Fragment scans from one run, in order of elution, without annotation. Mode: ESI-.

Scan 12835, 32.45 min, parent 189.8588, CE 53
No., Peak m/z, abundance [%]
1, 61.9884, 100
2, 82.9913, 61
3, 100.9694, 61
4, 77.9258, 55

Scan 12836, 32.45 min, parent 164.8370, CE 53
No., Peak m/z, abundance [%]
1, 95.8713, 100
2, 154.7226, 92
3, 70.2243, 92
4, 84.8639, 88
5, 124.1964, 87
6, 127.6811, 86

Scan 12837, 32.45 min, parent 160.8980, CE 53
No., Peak m/z, abundance [%]
1, 91.3874, 100
2, 150.4454, 100
3, 64.8359, 92
4, 52.6840, 92
5, 92.8997, 91
6, 58.1706, 90
7, 75.2883, 86
8, 52.0095, 78
9, 53.2917, 71

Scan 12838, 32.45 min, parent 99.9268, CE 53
No., Peak m/z, abundance [%]
1, 99.9272, 100
2, 69.6473, 94
3, 65.2967, 91
4, 53.7644, 85
5, 59.5764, 85
6, 69.5878, 77
7, 61.5784, 74
8, 53.4615, 73
9, 52.5596, 70
10, 53.2677, 68

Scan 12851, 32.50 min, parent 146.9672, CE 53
No., Peak m/z, abundance [%]
1, 61.9883, 100
2, 142.2015, 2
3, 129.3865, 2
4, 59.5823, 2

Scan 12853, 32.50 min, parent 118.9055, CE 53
No., Peak m/z, abundance [%]
1, 92.9893, 100
2, 90.0572, 91
3, 63.3676, 85
4, 66.8631, 84
5, 75.8414, 81
6, 72.9234, 79
7, 52.5372, 78
8, 56.1962, 75

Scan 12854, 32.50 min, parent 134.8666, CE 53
No., Peak m/z, abundance [%]
1, 134.8669, 100
2, 99.9268, 35
3, 100.8700, 21

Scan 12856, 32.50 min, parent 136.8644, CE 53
No., Peak m/z, abundance [%]
1, 91.9736, 100
2, 93.0354, 88
3, 136.8643, 88
4, 120.8859, 87

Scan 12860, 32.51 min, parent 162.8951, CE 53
No., Peak m/z, abundance [%]
1, 150.3812, 100
2, 61.9882, 76
3, 64.7213, 73
4, 93.7928, 73
5, 51.2495, 71

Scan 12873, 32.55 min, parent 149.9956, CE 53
No., Peak m/z, abundance [%]
1, 106.0060, 100
2, 149.9956, 98
3, 58.5817, 49
4, 114.2267, 48
5, 78.3783, 46
6, 75.4171, 43
7, 56.1092, 39
8, 51.1422, 37

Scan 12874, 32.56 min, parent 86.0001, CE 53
No., Peak m/z, abundance [%]
1, 86.0002, 100
2, 64.4188, 13

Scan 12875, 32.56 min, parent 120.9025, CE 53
No., Peak m/z, abundance [%]
1, 101.5234, 100

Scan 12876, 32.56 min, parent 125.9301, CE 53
No., Peak m/z, abundance [%]
1, 125.9303, 100
2, 66.4873, 73
3, 94.2322, 73
4, 94.5092, 68
5, 87.4941, 61
6, 71.6205, 59

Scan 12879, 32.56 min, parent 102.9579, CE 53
No., Peak m/z, abundance [%]
1, 53.1593, 100
2, 90.8189, 98

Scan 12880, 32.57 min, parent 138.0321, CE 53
No., Peak m/z, abundance [%]
1, 91.2339, 100
2, 98.6676, 98
3, 84.0874, 93
4, 73.9650, 84
5, 57.0113, 80

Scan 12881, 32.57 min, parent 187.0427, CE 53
No., Peak m/z, abundance [%]
1, 168.8598, 100
2, 90.7271, 96
3, 54.6856, 83

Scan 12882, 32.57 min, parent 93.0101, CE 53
No., Peak m/z, abundance [%]
1, 93.0101, 100
2, 65.0144, 75
3, 69.7191, 62
4, 81.8194, 62
5, 70.1650, 59
6, 58.7644, 58
7, 53.6652, 55
8, 52.4744, 50

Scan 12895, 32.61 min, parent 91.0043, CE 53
No., Peak m/z, abundance [%]
1, 51.9027, 100

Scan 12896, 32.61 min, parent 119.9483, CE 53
No., Peak m/z, abundance [%]
1, 61.9883, 100
2, 73.0878, 3
3, 71.6802, 3
4, 64.9041, 3
5, 56.8398, 3
6, 53.7320, 2

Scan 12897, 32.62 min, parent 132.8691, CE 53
No., Peak m/z, abundance [%]
1, 132.8689, 100
2, 103.6611, 19
3, 124.8144, 18
4, 65.0288, 17
5, 69.4725, 17
6, 105.3378, 17
7, 53.2642, 16
8, 75.2208, 15

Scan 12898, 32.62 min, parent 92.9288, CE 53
No., Peak m/z, abundance [%]
1, 92.9288, 100
2, 65.0144, 54
3, 77.0204, 52
4, 79.0392, 47
5, 68.9140, 44

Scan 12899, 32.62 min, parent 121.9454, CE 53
No., Peak m/z, abundance [%]
1, 61.9882, 100
2, 88.3759, 10
3, 89.3775, 9
4, 74.2454, 9
5, 80.7359, 9
6, 52.1736, 9

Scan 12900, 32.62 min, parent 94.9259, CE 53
No., Peak m/z, abundance [%]
1, 81.6465, 100
2, 60.4110, 90
3, 90.6256, 86
4, 70.3814, 85
5, 60.4931, 79

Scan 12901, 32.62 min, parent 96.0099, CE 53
No., Peak m/z, abundance [%]
1, 68.0142, 100
2, 50.0033, 72
3, 55.6682, 41
4, 84.8381, 40
5, 90.0281, 40

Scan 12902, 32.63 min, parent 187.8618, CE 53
No., Peak m/z, abundance [%]
1, 141.8698, 100
2, 61.9882, 92
3, 106.0315, 52
4, 78.0425, 51
5, 54.0427, 45

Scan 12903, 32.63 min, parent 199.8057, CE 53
No., Peak m/z, abundance [%]
1, 164.8369, 100
2, 128.8938, 57
3, 71.1489, 56
4, 66.1319, 54
5, 108.2208, 53
6, 104.1613, 53
7, 84.2760, 52
8, 62.6505, 52
9, 68.3524, 51

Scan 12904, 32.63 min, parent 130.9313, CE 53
No., Peak m/z, abundance [%]
1, 56.9708, 100
2, 102.0395, 88
3, 95.9183, 87
4, 78.0569, 86
5, 75.0391, 86

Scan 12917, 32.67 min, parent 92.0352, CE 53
No., Peak m/z, abundance [%]
1, 92.0354, 100
2, 64.9062, 39
3, 78.5603, 36
4, 82.6581, 32

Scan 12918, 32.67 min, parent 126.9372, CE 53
No., Peak m/z, abundance [%]
1, 82.9464, 100
2, 107.3724, 19
3, 103.2579, 16
4, 59.4869, 16
5, 54.3390, 14

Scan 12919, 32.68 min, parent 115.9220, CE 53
No., Peak m/z, abundance [%]
1, 99.9270, 100
2, 91.5364, 93
3, 82.1339, 89
4, 63.9573, 87
5, 72.1500, 84
6, 60.9643, 78
7, 53.5268, 78

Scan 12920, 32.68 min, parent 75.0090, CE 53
No., Peak m/z, abundance [%]
1, 75.0091, 100
2, 61.4613, 30
3, 58.0143, 28

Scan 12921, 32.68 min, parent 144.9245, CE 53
No., Peak m/z, abundance [%]
1, 115.9218, 100
2, 116.0150, 100
3, 106.8769, 97
4, 120.0884, 93

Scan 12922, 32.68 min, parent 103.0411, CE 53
No., Peak m/z, abundance [%]
1, 66.7333, 100
2, 91.9760, 100
3, 82.9022, 92
4, 56.8025, 84

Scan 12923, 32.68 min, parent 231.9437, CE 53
No., Peak m/z, abundance [%]
1, 61.9883, 100
2, 181.2776, 48
3, 100.6406, 36
4, 152.9346, 35
5, 140.4191, 34
6, 70.7743, 31
7, 60.1903, 31
8, 68.9095, 31
9, 62.1349, 28

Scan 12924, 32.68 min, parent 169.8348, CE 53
No., Peak m/z, abundance [%]
1, 134.8669, 100
2, 90.3037, 48
3, 128.7672, 47
4, 90.2486, 46
5, 95.7589, 43

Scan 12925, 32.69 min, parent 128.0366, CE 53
No., Peak m/z, abundance [%]
1, 75.0104, 100
2, 103.9244, 91
3, 98.8997, 86
4, 94.8706, 82
5, 79.0866, 77

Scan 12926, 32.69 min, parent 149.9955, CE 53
No., Peak m/z, abundance [%]
1, 86.6707, 100
2, 120.6450, 97
3, 141.9433, 84
4, 53.8320, 71

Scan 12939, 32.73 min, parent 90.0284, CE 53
No., Peak m/z, abundance [%]
1, 90.0288, 100
2, 87.8782, 29
3, 73.9302, 28
4, 52.9393, 24

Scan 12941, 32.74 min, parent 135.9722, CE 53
No., Peak m/z, abundance [%]
1, 135.9733, 100
2, 89.4785, 96
3, 91.8362, 95
4, 56.9967, 90
5, 52.1347, 86
6, 51.4182, 86
7, 53.3261, 85
8, 59.4452, 84
9, 62.6858, 84
10, 51.3659, 79

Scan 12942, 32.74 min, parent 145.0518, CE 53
No., Peak m/z, abundance [%]
1, 91.9724, 100
2, 88.3125, 81
3, 121.3201, 76
4, 66.3050, 66
5, 66.5144, 65
6, 69.8046, 62

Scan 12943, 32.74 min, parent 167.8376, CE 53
No., Peak m/z, abundance [%]
1, 132.8690, 100
2, 144.4361, 29
3, 63.8648, 28
4, 114.7098, 28
5, 98.5025, 27
6, 59.6758, 27
7, 72.9649, 26
8, 50.7707, 24

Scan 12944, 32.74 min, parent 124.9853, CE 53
No., Peak m/z, abundance [%]
1, 98.4792, 100
2, 84.1558, 99
3, 103.7591, 94
4, 70.2824, 88
5, 78.5987, 87
6, 52.3358, 85
7, 74.7858, 84
8, 56.2184, 84
9, 56.8915, 79
10, 74.2027, 74

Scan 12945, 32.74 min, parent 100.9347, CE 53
No., Peak m/z, abundance [%]
1, 91.9747, 100
2, 100.9345, 81
3, 59.0168, 59

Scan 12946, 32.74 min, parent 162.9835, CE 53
No., Peak m/z, abundance [%]
1, 91.9752, 100
2, 61.9882, 86

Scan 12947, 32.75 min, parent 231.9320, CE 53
No., Peak m/z, abundance [%]
1, 61.9883, 100
2, 81.0211, 79
3, 197.8616, 68
4, 122.0465, 60

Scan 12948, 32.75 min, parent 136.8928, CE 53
No., Peak m/z, abundance [%]
1, 126.0102, 100
2, 91.9735, 99
3, 69.9171, 89

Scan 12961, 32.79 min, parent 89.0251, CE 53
No., Peak m/z, abundance [%]
1, 89.0251, 100
2, 71.0139, 2
3, 58.6543, 1
4, 68.6897, 1
5, 68.3829, 1
6, 63.3386, 1
7, 78.4230, 1
8, 61.5434, 1
9, 58.7724, 1
10, 53.8851, 1

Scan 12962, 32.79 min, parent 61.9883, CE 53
No., Peak m/z, abundance [%]
1, 61.9883, 100

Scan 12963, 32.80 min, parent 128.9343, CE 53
No., Peak m/z, abundance [%]
1, 64.7525, 100
2, 98.2663, 71
3, 52.2888, 67
4, 79.6143, 63

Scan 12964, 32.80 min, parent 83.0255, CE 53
No., Peak m/z, abundance [%]
1, 83.0256, 100
2, 61.0565, 28
3, 57.0119, 27
4, 59.0406, 26
5, 58.0858, 25
6, 64.9618, 25
7, 71.0047, 23
8, 74.0401, 23
9, 70.9521, 22

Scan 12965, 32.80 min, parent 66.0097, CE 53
No., Peak m/z, abundance [%]
1, 66.0097, 100
2, 61.4251, 4
3, 54.4709, 3
4, 52.2078, 3

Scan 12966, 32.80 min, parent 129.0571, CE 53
No., Peak m/z, abundance [%]
1, 84.9437, 100
2, 91.9772, 54
3, 91.9713, 46
4, 96.8686, 41
5, 78.9756, 39

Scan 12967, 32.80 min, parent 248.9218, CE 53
No., Peak m/z, abundance [%]
1, 60.9756, 100
2, 79.6552, 89
3, 90.3226, 85
4, 232.6733, 84
5, 99.9269, 83
6, 71.8966, 83
7, 58.3600, 71
8, 51.4152, 67

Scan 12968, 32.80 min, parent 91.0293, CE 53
No., Peak m/z, abundance [%]
1, 77.1266, 100
2, 59.3225, 88

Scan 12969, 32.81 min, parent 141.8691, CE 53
No., Peak m/z, abundance [%]
1, 54.2699, 100
2, 75.4888, 88
3, 89.4764, 87
4, 73.9191, 84
5, 52.3082, 62

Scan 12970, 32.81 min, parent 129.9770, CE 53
No., Peak m/z, abundance [%]
1, 78.6375, 100
2, 101.1916, 99
3, 95.8505, 94
4, 111.1032, 88
5, 51.9406, 68

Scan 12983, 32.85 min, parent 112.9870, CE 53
No., Peak m/z, abundance [%]
1, 68.9958, 100
2, 88.0704, 7
3, 98.8556, 7
4, 85.6063, 6
5, 59.2721, 6

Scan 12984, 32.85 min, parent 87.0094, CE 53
No., Peak m/z, abundance [%]
1, 56.3907, 100
2, 72.7311, 89
3, 72.2761, 87
4, 57.0437, 80
5, 66.4019, 79

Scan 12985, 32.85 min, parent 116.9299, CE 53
No., Peak m/z, abundance [%]
1, 99.9269, 100
2, 116.9300, 73
3, 69.1062, 15

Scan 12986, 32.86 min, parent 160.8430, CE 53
No., Peak m/z, abundance [%]
1, 160.8430, 100
2, 156.1190, 37
3, 138.8964, 35
4, 52.0445, 32

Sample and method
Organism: Rattus norvegicus
Mass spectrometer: Thermo Q Exactive Orbitrap
Sample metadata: dose: 15 mg/kg/day; health: control (group housed); treatment: fluoxetine; material: serum; time: 3 weeks treatment; chromatography: HILIC; SeQuant ZIC-HILIC (150 x 2.1mm,5um)
Project: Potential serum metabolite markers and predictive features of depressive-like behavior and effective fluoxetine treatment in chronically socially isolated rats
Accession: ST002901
